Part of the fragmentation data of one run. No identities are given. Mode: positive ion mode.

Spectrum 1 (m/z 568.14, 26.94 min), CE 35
1. 550.15	100

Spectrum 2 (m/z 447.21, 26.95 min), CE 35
1. 183.02	5
2. 201.04	59
3. 210.99	22
4. 219.03	52
5. 312.20	4
6. 340.16	100
7. 358.13	29
8. 403.29	9
9. 411.16	39
10. 429.15	95

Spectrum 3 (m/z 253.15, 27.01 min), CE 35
1. 236.06	100

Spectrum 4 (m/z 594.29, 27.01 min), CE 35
1. 179.96	10
2. 236.06	19
3. 253.11	100
4. 342.12	28
5. 432.10	1
6. 489.24	2
7. 576.16	2

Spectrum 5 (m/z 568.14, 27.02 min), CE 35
1. 550.04	100

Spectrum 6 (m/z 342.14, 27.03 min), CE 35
1. 179.98	76
2. 180.96	100
3. 228.04	2
4. 325.29	1

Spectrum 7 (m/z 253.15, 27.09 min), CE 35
1. 236.03	100

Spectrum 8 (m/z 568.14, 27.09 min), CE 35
1. 550.08	100

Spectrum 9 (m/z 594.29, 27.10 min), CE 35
1. 180.08	11
2. 236.13	19
3. 253.19	100
4. 342.15	31
5. 496.82	2
6. 525.78	3
7. 532.21	2
8. 547.97	2
9. 570.21	2
10. 576.23	6

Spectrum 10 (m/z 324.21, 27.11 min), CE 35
1. 212.07	4
2. 268.12	100
3. 305.94	1
4. 307.27	2

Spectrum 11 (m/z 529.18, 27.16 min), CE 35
1. 296.23	7
2. 319.15	6
3. 320.10	18
4. 321.17	21
5. 337.09	47
6. 338.18	100
7. 356.19	5
8. 484.13	20
9. 512.17	49
10. 513.24	79

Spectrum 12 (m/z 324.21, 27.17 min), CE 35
1. 212.06	3
2. 268.09	100
3. 306.06	1
4. 307.19	1

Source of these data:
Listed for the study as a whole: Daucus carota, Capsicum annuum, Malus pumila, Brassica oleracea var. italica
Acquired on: LTQ-FT (Thermo Fisher Scientific)
Sample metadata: isolate: KDRI2022_SE62_KP006; organism: Solanum melongena; tissue: fruit
Data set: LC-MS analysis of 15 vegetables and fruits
